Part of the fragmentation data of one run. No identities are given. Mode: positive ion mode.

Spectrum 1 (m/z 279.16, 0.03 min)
strong (>30%): 149.023
medium (5-30%): 62.583 65.437 87.347

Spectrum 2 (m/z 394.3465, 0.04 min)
strong (>30%): 394.347
medium (5-30%): 99.879 248.086 282.223 345.086 372.842

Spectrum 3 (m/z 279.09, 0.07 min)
strong (>30%): 149.023
medium (5-30%): 102.868 197.011 279.094
weak (<5%): 113.996

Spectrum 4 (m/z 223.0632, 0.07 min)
strong (>30%): 63.866
medium (5-30%): 66.569 96.775 195.980
weak (<5%): 53.520 83.373 114.714 169.028 170.696 204.926

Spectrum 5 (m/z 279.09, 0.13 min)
strong (>30%): 149.023
medium (5-30%): 219.056 279.094
weak (<5%): 161.810 244.189

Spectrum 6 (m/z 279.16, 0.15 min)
strong (>30%): 149.023
medium (5-30%): 100.110 219.055

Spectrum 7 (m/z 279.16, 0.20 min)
strong (>30%): 149.023
medium (5-30%): 57.070
weak (<5%): 136.169

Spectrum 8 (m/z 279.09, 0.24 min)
strong (>30%): 149.023
medium (5-30%): 150.026 279.093
weak (<5%): 52.974 218.249 237.051

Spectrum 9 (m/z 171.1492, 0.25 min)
strong (>30%): 72.045 89.072 171.149
medium (5-30%): 71.039 76.009

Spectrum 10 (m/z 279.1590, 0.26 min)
strong (>30%): 149.023
weak (<5%): 52.956 190.128 219.058

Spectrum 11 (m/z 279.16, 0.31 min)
strong (>30%): 65.290 149.023
medium (5-30%): 52.476 59.220 223.660
weak (<5%): 59.366 84.471 94.119 108.598 175.677 190.265

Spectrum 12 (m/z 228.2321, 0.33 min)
strong (>30%): 228.232
medium (5-30%): 155.080 171.152 206.758

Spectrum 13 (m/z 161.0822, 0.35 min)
strong (>30%): 68.050 93.045 120.056 121.063 161.083
medium (5-30%): 66.034 92.050 95.061 96.044 108.055 119.060 134.072

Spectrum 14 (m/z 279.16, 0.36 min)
strong (>30%): 149.023
medium (5-30%): 57.070 150.027 219.057
weak (<5%): 165.030 250.277

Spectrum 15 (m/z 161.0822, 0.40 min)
strong (>30%): 68.050 93.045 120.056 121.064 161.082
medium (5-30%): 54.034 67.030 79.029 92.050 95.061 96.045 119.061 134.071 139.912

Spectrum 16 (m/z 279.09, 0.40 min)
strong (>30%): 65.045 149.023
medium (5-30%): 57.071 279.093
weak (<5%): 219.056

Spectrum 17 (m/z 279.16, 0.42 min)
strong (>30%): 149.023
medium (5-30%): 57.071
weak (<5%): 96.875 134.024 180.988 192.861 207.192 248.717 255.892

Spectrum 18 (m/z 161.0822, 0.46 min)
strong (>30%): 68.050 93.045 120.056 161.082
medium (5-30%): 54.034 66.034 79.030 80.082 95.061 96.045 119.061 121.064 134.072

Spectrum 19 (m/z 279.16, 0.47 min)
strong (>30%): 149.023
medium (5-30%): 57.071 206.232
weak (<5%): 58.981

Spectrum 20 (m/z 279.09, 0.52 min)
strong (>30%): 149.023
medium (5-30%): 132.964 168.881 248.020

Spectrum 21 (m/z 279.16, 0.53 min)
strong (>30%): 149.023
medium (5-30%): 109.982 163.158
weak (<5%): 101.028 188.984

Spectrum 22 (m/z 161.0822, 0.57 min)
strong (>30%): 68.050 93.045 120.056 161.082
medium (5-30%): 54.035 69.045 79.029 94.053 95.061 96.045 107.061 119.061 121.063 134.072

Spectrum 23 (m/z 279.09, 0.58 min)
strong (>30%): 149.023
medium (5-30%): 123.068 279.093
weak (<5%): 136.968 219.058

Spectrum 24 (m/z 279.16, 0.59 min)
strong (>30%): 149.023
medium (5-30%): 58.786 63.424 65.441 176.328 193.153 201.485
weak (<5%): 65.444 125.254 140.730

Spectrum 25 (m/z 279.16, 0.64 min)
strong (>30%): 149.023
medium (5-30%): 255.100 273.073
weak (<5%): 54.998 95.069

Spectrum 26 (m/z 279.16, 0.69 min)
strong (>30%): 149.023
medium (5-30%): 219.057 229.132

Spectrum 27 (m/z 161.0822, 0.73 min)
strong (>30%): 68.050 93.045 120.056 121.064 161.083
medium (5-30%): 50.025 54.035 59.037 69.045 95.061 96.045 119.061 134.071 136.052

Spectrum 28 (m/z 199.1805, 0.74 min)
strong (>30%): 63.871
medium (5-30%): 56.651 72.454 74.097 80.282 82.341 102.786
weak (<5%): 95.200 108.284

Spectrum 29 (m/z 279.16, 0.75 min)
strong (>30%): 149.024
medium (5-30%): 57.071 176.050 219.058
weak (<5%): 110.976 120.937 204.001

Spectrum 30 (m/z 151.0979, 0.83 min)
strong (>30%): 110.072 111.079 151.098
medium (5-30%): 67.030 68.033 68.050 69.045 83.061 84.056 93.070 109.076 124.087 134.071 135.104

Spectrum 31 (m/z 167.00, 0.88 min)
strong (>30%): 79.022 134.920 142.967 157.011
medium (5-30%): 61.011 78.014 90.948 115.964 116.909 139.000 141.016 143.967 150.951 152.930

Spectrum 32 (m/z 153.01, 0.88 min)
strong (>30%): 79.022 101.014 109.011 123.008
medium (5-30%): 61.011 63.007 70.942 71.930 72.938 111.969 114.003 118.016 141.016 148.977

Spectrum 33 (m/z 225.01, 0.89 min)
strong (>30%): 62.019 165.007
medium (5-30%): 55.935 61.011 71.930 72.938 90.948 118.925 134.956 137.012 146.996 150.951 155.022 183.017

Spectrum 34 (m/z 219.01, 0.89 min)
strong (>30%): 134.956 150.951 157.011 159.006 192.962
medium (5-30%): 61.011 79.022 152.967 158.014 174.952 178.946 196.957 200.999 219.009

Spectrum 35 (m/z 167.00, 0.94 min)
strong (>30%): 79.022 134.920 142.967 157.011
medium (5-30%): 61.011 78.014 88.953 90.948 116.909 139.000 141.016 143.967 150.951 152.930

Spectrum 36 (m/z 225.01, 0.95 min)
strong (>30%): 62.019 165.007
medium (5-30%): 55.935 61.011 71.930 72.938 90.948 118.925 134.956 137.012 146.996 150.951 155.022 183.017

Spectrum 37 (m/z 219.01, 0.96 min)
strong (>30%): 134.956 157.011 159.007 192.962
medium (5-30%): 61.011 139.001 150.951 152.967 158.014 174.952 178.946 201.000 219.010
weak (<5%): 158.954

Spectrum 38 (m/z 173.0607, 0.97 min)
strong (>30%): 89.940 90.948 107.951 130.966 148.977 149.961 173.061
medium (5-30%): 61.011 69.070 72.938 125.961 128.951 149.980 166.995

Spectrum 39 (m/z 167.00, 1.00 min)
strong (>30%): 134.920 142.967 157.011
medium (5-30%): 61.011 78.014 79.022 88.953 90.948 116.909 139.000 141.016 143.967 150.951 152.930

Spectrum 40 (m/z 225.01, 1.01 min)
strong (>30%): 62.019 165.007
medium (5-30%): 55.935 61.011 71.930 72.938 90.948 118.925 134.956 137.012 146.996 155.022 166.008 183.017

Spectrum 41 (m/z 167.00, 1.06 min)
strong (>30%): 134.920 142.967 157.011
medium (5-30%): 61.011 71.930 78.014 79.022 88.953 90.948 116.909 139.000 141.016 143.967 152.930

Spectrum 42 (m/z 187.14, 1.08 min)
strong (>30%): 114.092
medium (5-30%): 55.935 79.022 88.022 105.935 128.951 142.950 163.940
weak (<5%): 90.948 115.095 118.943 123.945 135.945 181.950

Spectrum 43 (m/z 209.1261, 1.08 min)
strong (>30%): 185.928 203.938 209.126
medium (5-30%): 81.070 134.919 145.068 167.954 185.964
weak (<5%): 79.022 152.930 184.969 186.927 186.937 186.964

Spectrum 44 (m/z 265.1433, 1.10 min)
strong (>30%): 63.960 95.086 107.086 119.085 142.950 143.086 145.101 157.101 161.096 161.132 173.132 185.132 201.127
medium (5-30%): 247.132

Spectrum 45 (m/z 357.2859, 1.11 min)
strong (>30%): 114.092 131.118 227.175 244.202 340.259 357.286
medium (5-30%): 96.081 209.165 226.191 228.179 322.249 339.275
weak (<5%): 69.070 113.108

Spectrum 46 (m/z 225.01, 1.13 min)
strong (>30%): 62.019 165.007
medium (5-30%): 55.935 61.011 71.930 72.938 81.070 90.948 118.925 137.012 146.996 155.023 166.008 183.017

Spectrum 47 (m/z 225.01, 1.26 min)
strong (>30%): 62.019 137.012 165.007
medium (5-30%): 55.935 61.011 71.930 72.938 90.948 118.925 146.996 155.022 165.055 166.008 183.017

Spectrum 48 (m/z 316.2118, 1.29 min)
strong (>30%): 216.123
medium (5-30%): 84.081 85.065 102.092 115.039 123.117 159.065 176.092 316.212
weak (<5%): 57.071 144.065 217.126

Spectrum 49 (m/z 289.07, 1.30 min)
strong (>30%): 123.044 163.039
medium (5-30%): 139.039 187.039 205.050 245.044
weak (<5%): 124.048 135.044 145.028 151.039 225.055

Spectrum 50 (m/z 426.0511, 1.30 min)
strong (>30%): 223.977 237.956 246.993 343.998
medium (5-30%): 217.988 241.987 265.003 289.070 314.995 316.003 345.001
weak (<5%): 194.974 247.018 259.061

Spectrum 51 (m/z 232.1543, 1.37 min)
strong (>30%): 114.092
medium (5-30%): 55.055 132.102 214.144
weak (<5%): 69.070 83.049 96.081 101.060 115.075 115.095

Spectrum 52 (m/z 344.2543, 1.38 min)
strong (>30%): 114.092 227.175
medium (5-30%): 64.005 89.060 96.081 131.118 228.159 244.202 326.244 327.227
weak (<5%): 69.070 133.086 214.143 226.192

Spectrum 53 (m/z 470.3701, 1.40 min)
strong (>30%): 114.092 209.165 227.175 244.202 322.249 340.259 357.286 470.370
medium (5-30%): 96.081 131.118 226.191 228.160 452.359 453.343

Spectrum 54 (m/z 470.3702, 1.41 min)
strong (>30%): 114.092 209.165 227.175 244.202 322.248 340.258 357.286 470.370
medium (5-30%): 96.081 131.118 226.191 228.179 358.289 453.347

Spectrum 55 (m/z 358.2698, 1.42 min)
strong (>30%): 114.092 227.175 228.159
medium (5-30%): 64.053 96.081 131.118 132.102 209.165 245.186 340.259 341.245 358.270
weak (<5%): 69.070 322.248

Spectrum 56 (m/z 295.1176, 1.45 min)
strong (>30%): 139.075 151.112 165.055 207.102 295.118
medium (5-30%): 135.080 161.096 165.091 179.071 179.107 181.122 189.091 221.117 234.988

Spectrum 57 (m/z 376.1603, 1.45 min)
strong (>30%): 145.050 155.070 207.102 217.086 295.117
medium (5-30%): 109.065 137.060 151.112 175.076 179.107 189.091 193.085 235.096 263.092

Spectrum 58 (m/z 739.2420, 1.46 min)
strong (>30%): 287.089 381.115
medium (5-30%): 319.115 382.119
weak (<5%): 288.092 301.104 337.126 363.107

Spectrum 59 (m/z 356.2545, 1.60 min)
strong (>30%): 114.092
medium (5-30%): 85.065 96.081 113.060 131.118 208.133 227.175 244.202
weak (<5%): 190.121

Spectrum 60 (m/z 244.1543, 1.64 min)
strong (>30%): 85.065 113.060 114.091
medium (5-30%): 132.102
weak (<5%): 115.095 166.995 185.006

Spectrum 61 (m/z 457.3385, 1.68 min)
strong (>30%): 114.091 227.175
medium (5-30%): 96.081 131.118 209.164 228.159 244.202 327.227 340.259 357.285 439.327
weak (<5%): 228.178 339.273 440.313

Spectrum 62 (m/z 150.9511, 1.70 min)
strong (>30%): 61.011 120.941 150.951
medium (5-30%): 67.935 72.938 90.948 102.930 105.917 105.963 107.960 109.015 128.019 135.927 138.951

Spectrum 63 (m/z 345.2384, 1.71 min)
strong (>30%): 114.092 228.159
medium (5-30%): 63.996 96.081 132.102 227.175 245.186 327.227
weak (<5%): 55.055 69.070 115.076

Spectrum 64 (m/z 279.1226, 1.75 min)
strong (>30%): 149.023 159.117 173.096 187.111 215.106 237.075
medium (5-30%): 61.011 131.085 143.085 145.101 147.080 169.101 175.112 279.123

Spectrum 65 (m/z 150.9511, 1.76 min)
strong (>30%): 61.011 120.941 150.951
medium (5-30%): 67.935 72.938 90.948 102.930 105.917 105.963 107.960 128.019 135.928 138.951 140.951

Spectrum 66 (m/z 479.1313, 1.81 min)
strong (>30%): 63.900
medium (5-30%): 63.897 82.058 94.891 281.902 286.747 412.981 460.293

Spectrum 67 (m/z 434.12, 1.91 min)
strong (>30%): 283.060 284.063 313.070 314.074
medium (5-30%): 309.075 323.091 324.094 337.070 338.074 349.071 350.073 361.070 379.081 397.092

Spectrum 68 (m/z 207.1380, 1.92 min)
strong (>30%): 85.029 123.117 207.138
medium (5-30%): 81.070 109.102 121.102 125.060 147.081 147.117 149.096 151.076 165.128 184.969 189.127

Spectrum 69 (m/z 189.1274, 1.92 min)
strong (>30%): 147.117 156.093 171.117 189.127
medium (5-30%): 79.022 105.070 119.086 133.101 144.947 145.101 147.080 159.117 161.132 174.104

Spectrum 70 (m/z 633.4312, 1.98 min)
strong (>30%): 633.430
medium (5-30%): 63.971
weak (<5%): 248.286 407.979 515.797 601.641

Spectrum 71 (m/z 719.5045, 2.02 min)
strong (>30%): 719.504
medium (5-30%): 64.023
weak (<5%): 204.941 475.331 493.335 606.415 653.323

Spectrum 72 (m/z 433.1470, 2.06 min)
strong (>30%): 433.147
medium (5-30%): 313.069 389.156
weak (<5%): 138.979 194.027 206.054 208.935 230.819 283.060

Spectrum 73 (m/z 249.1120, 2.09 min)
strong (>30%): 131.085 159.080 187.075 204.078 249.112
medium (5-30%): 129.070 143.085 157.064 161.096 171.080 188.925 189.091 216.078 231.101

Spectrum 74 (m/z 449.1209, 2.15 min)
strong (>30%): 287.055
medium (5-30%): 85.029 103.975 287.124 288.057
weak (<5%): 227.271

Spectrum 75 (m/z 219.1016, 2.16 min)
strong (>30%): 174.067 189.091 201.091 219.101
medium (5-30%): 129.070 131.086 141.070 157.065 158.073 159.007 159.080 169.065 175.075 186.067

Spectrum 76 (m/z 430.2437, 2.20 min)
strong (>30%): 123.117 159.065 216.123
medium (5-30%): 81.070 84.081 99.044 102.091 115.039
weak (<5%): 114.092 176.092 217.126 242.139

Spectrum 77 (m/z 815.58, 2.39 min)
strong (>30%): 815.580
weak (<5%): 64.139

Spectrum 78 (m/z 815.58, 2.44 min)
strong (>30%): 815.580
weak (<5%): 70.922 109.891 119.947 181.194 278.789 351.725 412.220 489.434 513.847 544.199 716.873

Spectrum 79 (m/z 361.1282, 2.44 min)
strong (>30%): 69.034 95.050 113.024 137.060 147.080 157.101 161.060 169.101 185.096 191.071 201.091 241.122 251.106 315.122

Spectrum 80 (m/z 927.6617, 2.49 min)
strong (>30%): 927.661

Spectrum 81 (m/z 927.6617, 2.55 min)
strong (>30%): 927.660
weak (<5%): 92.878 227.102 334.987 418.026

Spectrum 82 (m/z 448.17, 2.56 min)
strong (>30%): 403.173 448.165
medium (5-30%): 114.092 371.147 404.176 415.134
weak (<5%): 188.223 327.160 347.222 372.150 385.162 416.141

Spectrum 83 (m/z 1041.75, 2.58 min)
strong (>30%): 1040.745 1041.748

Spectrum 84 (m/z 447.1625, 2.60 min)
strong (>30%): 447.162
medium (5-30%): 114.092 403.172
weak (<5%): 56.931 232.801 296.061 371.148 415.133

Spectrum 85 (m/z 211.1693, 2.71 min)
strong (>30%): 71.050 107.086
medium (5-30%): 81.070 93.070 95.086 105.070 123.117 125.096 133.101 135.117 175.148 187.916 188.926 205.928

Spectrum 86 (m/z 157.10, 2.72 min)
strong (>30%): 97.008 106.992 115.964 125.003 142.078 157.101
medium (5-30%): 53.940 61.011 74.938 78.998 116.006 126.956 133.975
weak (<5%): 133.950

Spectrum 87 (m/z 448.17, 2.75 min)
strong (>30%): 114.092 448.166
medium (5-30%): 115.095 209.165 227.176 228.159 371.148
weak (<5%): 96.081 131.118 226.191 229.972 341.245 403.173 415.135

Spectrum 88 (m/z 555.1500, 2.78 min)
strong (>30%): 114.092 228.160
medium (5-30%): 209.165 227.175 245.185 341.243 358.270 385.126 555.145
weak (<5%): 96.081 132.102 322.249 340.261 471.351

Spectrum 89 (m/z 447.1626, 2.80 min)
strong (>30%): 114.091 447.162
medium (5-30%): 64.067 64.071
weak (<5%): 228.158 314.213 365.689

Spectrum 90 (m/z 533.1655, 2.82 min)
strong (>30%): 153.018
medium (5-30%): 65.051 114.091
weak (<5%): 116.146 228.160 282.097 418.499

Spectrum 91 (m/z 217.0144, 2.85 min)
strong (>30%): 157.011
medium (5-30%): 61.011 111.044 139.000 161.096
weak (<5%): 83.049 105.070 107.086 133.101 155.070 157.101 175.148 199.147 217.013

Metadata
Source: Euphorbiaceae
Instrument: Q-Exactive Plus
Preparation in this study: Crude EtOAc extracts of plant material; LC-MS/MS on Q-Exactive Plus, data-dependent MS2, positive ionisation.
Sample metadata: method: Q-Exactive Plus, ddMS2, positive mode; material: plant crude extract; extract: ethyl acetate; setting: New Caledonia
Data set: New Caledonian Euphorbiaceae part2
